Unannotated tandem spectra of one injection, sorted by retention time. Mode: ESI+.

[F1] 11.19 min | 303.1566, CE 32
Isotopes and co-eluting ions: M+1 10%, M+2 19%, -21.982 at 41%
303.1547 999; 288.9294 71; 274.8523 27; 271.1653 36; 270.9153 32; 260.9321 17; 256.8418 18; 243.1744 17; 243.0892 23; 131.0854 15

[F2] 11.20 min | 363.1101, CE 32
345.1378 337; 319.1566 328; 301.1745 596; 283.1238 460; 265.1115 791; 247.1015 320; 239.0970 354; 221.0866 478; 174.9902 999

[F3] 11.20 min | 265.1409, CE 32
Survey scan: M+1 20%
251.0058 976; 237.9093 640; 236.9555 658; 232.9947 583; 227.9533 418; 220.9962 999; 208.8832 461; 205.0755 570; 202.9850 989; 84.9599 845

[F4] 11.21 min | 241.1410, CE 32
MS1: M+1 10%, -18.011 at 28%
241.1422 877; 229.0056 86; 227.9385 147; 227.0251 95; 209.1149 999; 208.9839 50; 201.9230 168; 196.9211 49; 183.9122 454; 105.0337 80

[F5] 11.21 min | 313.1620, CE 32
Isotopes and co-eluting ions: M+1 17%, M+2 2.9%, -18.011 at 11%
313.1620 999; 299.0616 64; 295.1679 11; 283.0310 10; 281.0511 13; 229.1209 6; 185.1161 11; 171.0800 8; 149.0231 12; 91.0544 24

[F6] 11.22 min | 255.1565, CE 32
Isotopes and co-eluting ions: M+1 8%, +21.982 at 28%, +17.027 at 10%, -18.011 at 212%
241.0371 339; 240.9404 486; 227.0212 265; 225.0421 192; 198.9269 166; 196.9204 319; 139.0737 367; 127.0364 999; 84.9596 573; 80.9475 182

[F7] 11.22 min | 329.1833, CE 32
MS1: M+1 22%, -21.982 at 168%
329.1874 999; 297.0457 13; 219.0897 73; 204.0990 15; 201.0810 21; 175.0659 45; 149.0492 12; 148.0752 42; 131.0382 17; 98.9847 43

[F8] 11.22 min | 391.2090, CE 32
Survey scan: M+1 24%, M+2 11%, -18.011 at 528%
391.2059 999; 373.1840 130; 355.1646 24; 345.2007 32; 321.1393 25; 277.0995 27; 167.0345 27; 149.0236 305; 71.0853 26; 51.9809 16

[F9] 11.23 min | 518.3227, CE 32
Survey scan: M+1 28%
518.3254 999; 500.3165 776; 380.7396 231; 335.9876 243; 219.1348 189; 156.0785 219; 153.0095 206; 110.0722 252; 108.1002 196

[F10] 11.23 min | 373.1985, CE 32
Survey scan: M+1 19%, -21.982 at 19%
373.1984 999; 355.1882 55

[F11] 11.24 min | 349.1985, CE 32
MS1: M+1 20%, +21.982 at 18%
349.1984 999; 331.1880 41

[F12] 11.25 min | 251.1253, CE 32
236.9899 617; 218.9807 464; 206.9794 999; 188.9706 583; 187.0274 187; 173.0119 437; 161.0113 252; 139.0724 149; 98.9847 268; 84.9602 147

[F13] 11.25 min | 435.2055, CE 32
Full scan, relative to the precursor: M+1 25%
421.1953 396; 417.2000 999; 403.1843 284; 399.1877 555; 389.1667 189; 375.2044 197; 335.2094 311; 334.2028 247; 329.1796 214; 293.1124 302

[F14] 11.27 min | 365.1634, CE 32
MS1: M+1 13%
365.1652 999; 347.1523 792; 336.9296 59; 329.1406 183; 295.1137 80; 277.1107 60; 275.1320 45; 239.0597 65; 215.0597 81; 213.0426 71

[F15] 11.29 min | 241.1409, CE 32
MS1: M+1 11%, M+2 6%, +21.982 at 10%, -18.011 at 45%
241.1433 824; 229.0011 313; 227.9365 362; 227.0277 203; 209.1154 999; 201.9228 350; 183.9118 996; 105.0333 172; 99.0798 127; 84.9599 158

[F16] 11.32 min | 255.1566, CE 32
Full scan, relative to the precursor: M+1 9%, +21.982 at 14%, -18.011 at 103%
241.0411 773; 240.9363 695; 227.0194 466; 225.0433 342; 223.0638 350; 213.0078 238; 196.9197 470; 139.0732 818; 127.0360 282; 84.9597 999

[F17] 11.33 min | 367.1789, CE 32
349.1778 844; 331.1641 497; 323.1525 466; 313.1494 245; 305.1417 999; 287.1351 282; 276.9715 146; 148.9474 140; 106.9328 161

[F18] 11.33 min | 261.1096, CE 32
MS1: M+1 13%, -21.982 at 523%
247.0477 584; 232.9674 441; 214.9613 747; 204.9397 552; 201.0431 887; 186.9275 465; 169.9238 458; 153.0239 721; 135.0124 999; 84.9595 535

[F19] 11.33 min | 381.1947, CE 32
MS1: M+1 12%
367.1804 999; 349.1859 663; 331.1580 363; 313.1522 120; 305.1443 229; 301.1566 84; 287.1331 196; 151.0302 69; 116.0692 80; 100.1118 99

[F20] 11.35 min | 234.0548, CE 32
220.0307 270; 202.0486 758; 192.0617 166; 174.0523 686; 173.0510 222; 158.9743 208; 145.0494 999; 90.9480 307; 84.9603 458; 72.9372 313

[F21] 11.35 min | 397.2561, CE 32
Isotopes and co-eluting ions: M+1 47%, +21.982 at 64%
383.1741 999; 365.1631 719; 347.1523 312; 329.1422 230; 321.1359 453; 311.1314 92; 303.1215 591; 277.1479 170; 223.1011 85; 56.9650 135

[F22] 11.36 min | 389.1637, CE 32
389.1689 999; 371.1524 340; 357.2018 451; 353.1413 38; 327.1207 27; 319.1233 70; 301.1453 48; 183.0303 28; 56.9652 31

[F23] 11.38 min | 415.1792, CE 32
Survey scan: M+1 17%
397.1783 806; 383.1755 648; 365.1458 330; 339.1453 554; 321.1371 999; 317.1057 582; 303.1239 422; 299.0939 676; 265.0742 438; 174.9913 372

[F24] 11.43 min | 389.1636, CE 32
389.1614 999; 371.1515 485; 357.2024 905; 319.1182 93; 293.8166 46; 165.9155 52; 95.0859 39

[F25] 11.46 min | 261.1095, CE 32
243.1043 999; 232.9742 492; 225.0904 458; 215.1058 622; 214.9607 734; 201.0457 543; 197.0974 527; 153.0236 480; 135.0138 801; 84.9603 779

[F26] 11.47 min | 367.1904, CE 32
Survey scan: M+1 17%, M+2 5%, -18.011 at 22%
349.1813 999; 339.1946 159; 331.1705 213; 321.1859 417; 303.1742 213; 283.1334 377; 265.1224 289; 253.1241 252; 225.1281 156; 69.0699 218

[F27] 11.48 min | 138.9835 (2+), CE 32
128.4641 918; 99.4647 941; 95.1276 999; 57.4241 901; 55.5301 968; 53.9667 931; 53.9606 980

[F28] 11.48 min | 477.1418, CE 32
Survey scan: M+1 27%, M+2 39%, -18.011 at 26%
459.1346 832; 445.1811 221; 387.1048 225; 373.0956 249; 301.1626 999; 300.1626 346; 278.1012 218; 247.0325 185; 215.0712 405; 112.0756 377

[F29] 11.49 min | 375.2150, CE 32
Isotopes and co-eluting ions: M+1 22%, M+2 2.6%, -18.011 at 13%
358.2086 999

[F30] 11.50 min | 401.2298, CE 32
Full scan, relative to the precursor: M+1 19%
401.2300 999; 383.2177 25

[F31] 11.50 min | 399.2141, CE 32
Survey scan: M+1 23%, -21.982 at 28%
399.2142 999; 381.2022 32; 349.2574 18; 124.0511 11; 84.0805 14

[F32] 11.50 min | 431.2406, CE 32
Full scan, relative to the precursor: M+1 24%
431.2466 999; 417.2018 32; 414.2325 41; 399.1910 47; 302.7520 29; 90.0917 25

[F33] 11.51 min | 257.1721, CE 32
257.1719 999; 242.9295 375; 239.0952 79; 225.1386 41; 224.9206 51; 216.9138 76; 200.9215 46; 182.9105 42; 84.9597 147; 80.9480 51

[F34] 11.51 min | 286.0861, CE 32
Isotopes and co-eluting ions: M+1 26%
286.0894 513; 272.0792 999; 258.1117 150; 254.0735 357; 128.9643 176; 99.0441 227; 90.9479 293; 84.9600 464; 72.9373 368; 55.9348 363

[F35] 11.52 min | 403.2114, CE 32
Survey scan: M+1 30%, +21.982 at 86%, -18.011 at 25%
403.2157 999; 385.2019 767; 367.1905 834; 349.1799 652; 339.1959 188; 331.1674 231; 321.1854 357; 303.1752 216; 283.1337 142; 253.1216 231

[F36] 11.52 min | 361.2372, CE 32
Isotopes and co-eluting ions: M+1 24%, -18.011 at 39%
343.2260 999; 325.2177 636; 307.2054 124; 213.1280 112; 201.1269 120; 159.1163 115; 149.0966 139; 135.0810 108; 93.0698 156; 91.0544 112

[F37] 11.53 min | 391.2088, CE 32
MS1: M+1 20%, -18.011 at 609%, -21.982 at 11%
373.1671 700; 359.2038 74; 355.1573 111; 308.2143 58; 277.0956 130; 241.0748 68; 223.0652 200; 167.0365 177; 149.0234 999; 71.0859 73

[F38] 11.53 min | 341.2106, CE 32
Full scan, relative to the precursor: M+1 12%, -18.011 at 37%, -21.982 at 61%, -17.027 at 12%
341.2063 999; 323.2006 331; 295.1999 135; 201.1275 148; 195.1201 155; 183.1187 133; 145.0656 132; 117.0703 173; 93.0705 125; 81.0702 141

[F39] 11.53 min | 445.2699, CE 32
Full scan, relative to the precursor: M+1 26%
445.2752 999; 428.2422 81; 318.1960 55; 316.2278 54; 302.1753 67; 299.1988 65; 199.1947 38; 185.1326 40

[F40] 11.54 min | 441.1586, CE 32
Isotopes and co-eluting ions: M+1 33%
415.1863 460; 398.8939 374; 397.1695 999; 379.1551 424; 302.8020 358; 277.9558 457; 218.8558 412

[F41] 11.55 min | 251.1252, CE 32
236.9890 587; 219.0560 172; 218.9790 494; 209.1298 186; 206.9800 999; 188.9701 691; 173.0105 328; 161.0105 379; 98.9849 195; 84.9598 234

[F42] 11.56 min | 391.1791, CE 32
373.1672 843; 355.1526 139; 331.1236 71; 303.1684 106; 267.0974 65; 241.0750 63; 223.0615 93; 205.0195 66; 167.0346 155; 149.0235 999

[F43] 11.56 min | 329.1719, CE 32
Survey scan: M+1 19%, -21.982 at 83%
329.1679 999; 300.9513 47; 297.1828 69; 294.9540 54; 282.9387 61; 98.9840 200; 84.9595 44; 81.0695 54

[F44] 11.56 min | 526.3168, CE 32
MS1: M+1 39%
526.3176 999; 508.3033 97; 480.3082 50; 374.2674 54; 362.2708 40; 272.1331 97; 93.0970 34; 77.9973 34

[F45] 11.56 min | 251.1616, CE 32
236.9898 784; 218.9785 380; 209.1313 419; 206.9805 999; 195.1166 377; 188.9696 610; 173.0114 665; 169.1027 338; 161.0111 556; 98.9843 310

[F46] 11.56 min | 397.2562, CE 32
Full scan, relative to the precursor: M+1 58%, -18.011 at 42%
397.2530 999; 379.1772 138; 339.1807 40; 132.0554 34; 100.9343 33

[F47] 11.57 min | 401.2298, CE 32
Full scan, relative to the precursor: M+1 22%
401.2300 999; 383.2198 15

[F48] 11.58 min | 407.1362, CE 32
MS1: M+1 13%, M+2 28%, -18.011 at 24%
389.1396 999; 371.1442 249; 370.2085 126; 263.0577 306; 203.0201 466; 189.0076 203; 185.0112 754; 183.0316 128; 170.9951 133; 130.9996 268

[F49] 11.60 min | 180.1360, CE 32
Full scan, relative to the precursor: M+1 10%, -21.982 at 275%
180.1354 245; 149.0262 57; 116.9863 198; 102.9688 70; 100.9522 110; 84.9599 999; 82.9133 57

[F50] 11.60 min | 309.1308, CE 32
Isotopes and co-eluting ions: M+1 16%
309.1299 999; 262.8884 42; 236.8786 15; 224.8790 14; 218.8686 25; 208.8831 54; 206.8690 19; 190.8729 26; 80.9475 9; 72.9370 22

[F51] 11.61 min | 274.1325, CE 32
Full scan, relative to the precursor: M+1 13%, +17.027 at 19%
274.1342 76; 260.1169 999; 242.1072 401; 227.9769 76; 220.8820 48; 219.8714 49; 183.9133 67; 182.9418 68; 84.9598 646

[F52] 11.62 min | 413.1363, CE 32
321.1743 72; 301.1418 74; 142.9387 999

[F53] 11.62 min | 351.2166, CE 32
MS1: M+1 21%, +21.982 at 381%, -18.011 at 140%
351.2132 573; 333.2056 664; 315.1955 999; 297.1849 320; 279.1749 148; 217.1221 124; 213.1285 103; 205.0844 117; 99.0805 122; 81.0699 115

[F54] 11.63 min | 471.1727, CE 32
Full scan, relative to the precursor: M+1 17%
443.1421 999; 425.1299 935; 407.1217 297; 363.1888 72; 345.1772 202; 327.1619 328; 172.9427 64; 164.9208 206; 154.9328 98; 136.9215 189

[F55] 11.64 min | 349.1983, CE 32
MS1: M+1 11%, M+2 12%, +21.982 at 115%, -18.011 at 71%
349.1947 999; 331.1971 17; 317.2122 26; 299.1994 51; 295.2318 23; 281.1881 15; 175.1491 15; 159.1161 16; 139.1114 15; 127.0431 14

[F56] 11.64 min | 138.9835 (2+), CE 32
268.0579 999; 259.6353 907

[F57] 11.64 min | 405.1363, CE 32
387.2171 314; 387.1234 221; 369.2065 999; 359.2225 97; 351.1950 288; 341.2125 185; 327.1591 100; 323.2008 179; 253.1233 102; 225.1272 94

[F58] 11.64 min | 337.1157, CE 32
322.9317 391; 319.1161 186; 308.9067 358; 301.2155 197; 258.8655 272; 220.8867 480; 218.8677 999; 208.8854 377; 202.8760 327; 190.8758 298

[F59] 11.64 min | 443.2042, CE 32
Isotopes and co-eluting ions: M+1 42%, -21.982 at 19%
443.2004 999; 425.2086 124; 399.1921 47; 380.2512 43

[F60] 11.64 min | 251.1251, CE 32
236.9902 764; 219.0181 292; 218.9794 420; 206.9791 999; 191.1067 247; 188.9691 701; 173.0114 527; 161.0116 375; 99.0807 259; 98.9842 242

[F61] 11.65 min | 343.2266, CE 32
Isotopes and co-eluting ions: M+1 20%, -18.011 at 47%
343.2298 999; 325.2157 647; 307.2076 193; 231.1374 144; 213.1273 260; 171.1170 132; 145.1010 143; 137.0963 147; 119.0855 126; 81.0702 171

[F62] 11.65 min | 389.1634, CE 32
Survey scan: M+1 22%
371.1522 999; 357.2034 510; 353.1393 162; 329.1085 99; 301.1565 134; 291.0891 214; 273.0806 177; 265.0741 166; 183.0329 180; 165.0233 116

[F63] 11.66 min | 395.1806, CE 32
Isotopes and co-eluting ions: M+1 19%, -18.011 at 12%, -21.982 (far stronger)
377.1694 999; 359.1582 131; 355.1838 56; 337.1767 63; 279.0991 66; 172.0475 78; 116.9924 46

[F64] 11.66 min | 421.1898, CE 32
407.1736 158; 403.2589 53; 389.1629 999; 371.1534 318; 353.1449 40; 301.1512 79; 265.0753 61; 239.0594 43; 221.0492 42; 183.0341 44

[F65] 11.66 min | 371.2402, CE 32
353.1580 999; 304.9370 327; 301.1450 524; 226.9274 286; 183.0295 290; 171.9467 247; 84.9590 284; 68.9411 247

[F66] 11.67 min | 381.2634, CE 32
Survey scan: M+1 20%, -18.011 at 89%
363.0855 864; 349.1963 854; 335.0966 824; 324.9320 601; 302.8221 586; 102.9128 609; 100.1125 999; 81.0706 479

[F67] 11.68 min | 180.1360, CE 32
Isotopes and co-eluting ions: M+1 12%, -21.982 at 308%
149.0245 52; 145.9664 51; 134.9955 54; 116.9861 130; 102.9694 135; 100.9522 81; 88.9524 90; 87.9444 42; 84.9598 999

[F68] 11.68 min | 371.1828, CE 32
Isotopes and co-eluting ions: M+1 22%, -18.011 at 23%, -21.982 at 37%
371.1790 999; 353.1700 69; 301.1456 46; 202.8707 23; 63.0755 16

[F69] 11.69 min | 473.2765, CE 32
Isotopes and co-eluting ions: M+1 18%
455.2689 170; 301.2151 200; 137.0458 999

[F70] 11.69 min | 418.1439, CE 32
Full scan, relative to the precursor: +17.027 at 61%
400.1873 999; 386.1229 100; 382.1763 208; 331.0602 152; 294.1084 189; 293.1066 85; 276.0991 234; 275.0967 157; 260.0501 90; 223.0054 115

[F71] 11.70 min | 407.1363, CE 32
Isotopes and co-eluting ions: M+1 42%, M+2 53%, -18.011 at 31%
389.1359 999; 371.1313 290; 321.0985 158; 302.8099 162; 263.0554 133; 203.0217 348; 189.0065 194; 185.0106 400; 157.0184 133

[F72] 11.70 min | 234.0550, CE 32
220.0242 339; 202.0492 953; 174.0523 788; 173.0491 276; 156.0404 359; 145.0491 999; 102.9476 281; 84.9601 490; 72.9375 377; 55.9349 399

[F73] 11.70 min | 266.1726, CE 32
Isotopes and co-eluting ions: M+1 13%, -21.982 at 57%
266.1727 999; 237.9076 7

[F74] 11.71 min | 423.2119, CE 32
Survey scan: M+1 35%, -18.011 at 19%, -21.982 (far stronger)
409.1877 330; 405.1889 828; 391.1778 999; 383.2133 226; 373.1677 200; 341.2038 180; 137.9785 151

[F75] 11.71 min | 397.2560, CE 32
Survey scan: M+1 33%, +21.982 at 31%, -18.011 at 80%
379.2459 707; 323.2229 562; 239.0989 417; 229.7822 468; 84.0808 999; 54.0680 344

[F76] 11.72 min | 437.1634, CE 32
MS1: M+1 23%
419.1568 999; 391.3040 574; 391.1748 545; 321.0746 595; 302.7793 401; 265.2122 698; 201.0248 417; 124.0760 563; 81.0698 558; 80.9470 489

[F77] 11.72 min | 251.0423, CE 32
236.9909 930; 219.0569 272; 218.9795 502; 206.9807 999; 188.9690 917; 173.0127 812; 161.0106 451; 99.0805 280; 98.9840 252; 84.9593 215

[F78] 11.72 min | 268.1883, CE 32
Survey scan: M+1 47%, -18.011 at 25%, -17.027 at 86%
240.9110 617; 232.1258 593; 222.8957 999; 84.9600 692

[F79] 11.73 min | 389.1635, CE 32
371.1548 389; 357.2030 999; 327.1927 202; 319.1230 71; 265.0745 54; 68.9895 57

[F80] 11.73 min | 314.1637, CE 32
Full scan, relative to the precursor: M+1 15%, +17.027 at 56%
314.1644 79; 300.1476 999; 300.0638 83; 282.1374 659; 264.1265 55

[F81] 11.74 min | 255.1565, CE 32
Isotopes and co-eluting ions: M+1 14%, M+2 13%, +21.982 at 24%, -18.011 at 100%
241.0381 343; 240.9393 624; 227.0232 235; 223.1318 460; 213.0099 344; 196.9206 388; 195.1382 456; 181.0859 397; 139.0732 452; 84.9597 999

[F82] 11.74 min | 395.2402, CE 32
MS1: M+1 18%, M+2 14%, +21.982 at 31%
395.2447 999; 361.8375 9; 328.9841 10; 209.1135 46; 79.8951 9; 61.0538 8

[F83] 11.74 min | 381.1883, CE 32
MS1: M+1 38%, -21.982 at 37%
381.1872 999; 250.1134 92; 221.1568 44; 182.0508 68; 100.1123 267

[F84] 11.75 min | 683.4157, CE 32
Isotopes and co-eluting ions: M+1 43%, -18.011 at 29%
503.3123 999; 269.1819 908; 106.7244 776; 82.8209 755

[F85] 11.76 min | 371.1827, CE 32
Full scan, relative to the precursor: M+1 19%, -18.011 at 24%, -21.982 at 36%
371.1809 999; 353.1664 53; 304.9391 20; 218.8664 25; 135.8758 20; 80.9472 18

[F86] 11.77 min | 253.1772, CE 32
238.9461 198; 238.8691 63; 221.1515 999; 206.9261 62; 175.0070 136; 163.0071 61; 138.9630 52; 98.9839 92; 84.9597 360

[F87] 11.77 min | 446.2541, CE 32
320.1815 394; 319.1783 736; 317.1330 404; 302.8116 356; 276.1253 809; 263.1166 999; 262.1083 679; 131.0715 414; 99.0805 622; 81.0698 960

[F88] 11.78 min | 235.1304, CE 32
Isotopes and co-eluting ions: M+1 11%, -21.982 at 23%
235.1293 999; 220.9064 24; 207.0522 57; 206.9269 32; 202.9838 25; 189.0433 66; 188.9688 35; 179.1085 29; 158.9050 25; 84.9598 54

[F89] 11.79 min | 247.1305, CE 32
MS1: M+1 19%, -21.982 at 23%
247.1297 999; 233.0423 259; 232.9264 221; 219.0271 277; 201.0168 121; 189.0160 164; 184.9113 206; 171.0066 102; 158.9280 114; 84.9597 189

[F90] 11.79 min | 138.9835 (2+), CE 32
110.5792 934; 72.9232 907; 55.9066 879; 54.7252 999; 51.1256 776

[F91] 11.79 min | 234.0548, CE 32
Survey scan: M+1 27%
220.0280 361; 202.0480 999; 174.0523 685; 156.0413 358; 145.0502 936; 142.9789 201; 90.9480 239; 84.9600 273; 72.9369 339; 55.9348 220

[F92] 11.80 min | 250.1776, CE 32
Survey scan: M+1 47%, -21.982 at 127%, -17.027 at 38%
250.1781 999; 236.9925 24; 221.9069 31; 206.9808 28; 188.9712 27; 173.0095 18; 95.9683 15; 84.9590 17; 80.9472 17; 72.9371 15

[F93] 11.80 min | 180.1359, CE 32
145.9668 42; 134.9959 73; 116.9861 109; 102.9695 119; 100.9523 64; 88.9525 76; 84.9598 999

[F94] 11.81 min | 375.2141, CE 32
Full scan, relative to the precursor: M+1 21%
375.2145 999; 357.2033 49

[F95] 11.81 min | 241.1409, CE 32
241.1373 399; 229.0013 195; 227.9387 290; 227.0286 208; 208.9860 174; 201.9227 324; 183.9118 999; 182.9417 160; 105.0340 165; 84.9599 206

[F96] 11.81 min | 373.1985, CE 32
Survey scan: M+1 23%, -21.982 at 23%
373.1985 999; 355.1893 32

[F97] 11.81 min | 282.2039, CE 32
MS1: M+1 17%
282.2040 621; 269.1061 45; 250.1779 999

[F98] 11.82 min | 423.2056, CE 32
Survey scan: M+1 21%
423.2105 96; 409.1901 292; 391.1790 999; 373.1688 374; 355.1571 102; 329.1413 220; 303.1695 74; 285.1032 46; 267.0920 67

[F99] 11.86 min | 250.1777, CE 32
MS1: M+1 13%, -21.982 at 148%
250.2956 5; 250.1779 999

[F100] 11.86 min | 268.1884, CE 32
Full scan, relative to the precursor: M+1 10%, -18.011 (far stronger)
268.1888 999; 250.1778 551

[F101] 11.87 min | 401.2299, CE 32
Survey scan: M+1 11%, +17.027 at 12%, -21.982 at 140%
401.2302 999; 383.2223 29

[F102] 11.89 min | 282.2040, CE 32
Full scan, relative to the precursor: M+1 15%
282.2040 598; 250.1778 999

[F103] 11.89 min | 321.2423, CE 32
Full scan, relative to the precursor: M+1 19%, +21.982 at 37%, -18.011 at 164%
303.2318 999; 147.1173 139; 133.1018 140; 119.0861 144; 109.1016 329; 107.0862 144; 105.0701 154; 95.0858 145; 81.0703 167; 67.0543 325

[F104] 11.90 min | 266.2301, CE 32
266.2315 115; 248.2213 51; 237.9081 66; 234.2040 999

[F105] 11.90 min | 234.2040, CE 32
234.2038 999; 220.0277 13; 202.0478 51; 174.0515 39; 145.0499 46; 102.9484 13; 90.9475 15; 84.9598 19; 72.9372 21; 55.9347 17

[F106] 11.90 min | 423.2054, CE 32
409.1893 442; 405.1954 55; 391.1791 999; 373.1696 218; 355.1574 74; 329.1433 376; 311.1345 48; 309.1002 130; 291.0918 110; 183.0336 53

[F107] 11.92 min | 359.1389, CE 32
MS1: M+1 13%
345.1208 460; 341.2252 999; 303.2869 435; 281.1073 949; 72.9373 471; 55.9347 574

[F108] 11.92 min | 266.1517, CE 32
251.9221 70; 248.2180 50; 237.9097 182; 234.2041 999; 219.8983 70; 84.9594 82

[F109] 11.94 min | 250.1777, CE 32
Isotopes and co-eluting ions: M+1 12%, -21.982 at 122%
250.1779 999; 62.5408 10

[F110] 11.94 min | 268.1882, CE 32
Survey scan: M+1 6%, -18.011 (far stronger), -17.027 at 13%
268.1891 999; 253.9145 35; 250.1777 558; 240.9143 29; 84.9595 50

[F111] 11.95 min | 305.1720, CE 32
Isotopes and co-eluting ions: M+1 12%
305.1686 999; 290.9598 36; 220.8836 185; 219.8742 52; 218.8680 193; 203.8784 33; 202.8736 121; 201.8657 54; 84.9597 28; 51.9403 39

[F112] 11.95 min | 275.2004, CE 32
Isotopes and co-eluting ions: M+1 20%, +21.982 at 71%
257.1901 425; 159.1172 625; 147.1170 999; 145.1008 421; 133.1016 676; 119.0853 928; 105.0703 806; 91.0544 504; 84.9598 721; 81.0699 503

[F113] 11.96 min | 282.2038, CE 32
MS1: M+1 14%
282.2039 607; 250.1778 999

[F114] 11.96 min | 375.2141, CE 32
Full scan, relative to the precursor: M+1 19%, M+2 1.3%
375.2143 999; 357.2030 32

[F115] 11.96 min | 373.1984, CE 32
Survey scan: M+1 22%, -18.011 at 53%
373.1985 999; 355.1881 36

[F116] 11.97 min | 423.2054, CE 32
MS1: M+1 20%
409.1904 343; 391.1791 999; 373.1688 365; 355.1601 81; 341.2133 86; 321.1762 86; 303.1651 111; 265.0737 51; 239.0585 54; 183.0323 51

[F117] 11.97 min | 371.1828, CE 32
353.1682 999; 322.9524 420; 307.1559 370; 300.2029 480; 202.8705 422; 66.0675 349

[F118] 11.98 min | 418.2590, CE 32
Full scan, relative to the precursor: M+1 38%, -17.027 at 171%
386.1300 999; 342.1302 548; 73.4736 254

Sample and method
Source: Homo sapiens
Mass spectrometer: Thermo Q Exactive HF-X Orbitrap
Study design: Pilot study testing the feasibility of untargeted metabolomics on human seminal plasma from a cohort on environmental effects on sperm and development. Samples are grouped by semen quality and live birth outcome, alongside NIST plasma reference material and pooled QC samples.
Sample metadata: birth outcome: Not-live birth; clinical group: normal semen quality; material: seminal plasma; seminal quality: NSQ; chromatography: Reversed phase; Acquity UPLC HSS T3 C18 (100 x 2.1mm, 1.8um)
Data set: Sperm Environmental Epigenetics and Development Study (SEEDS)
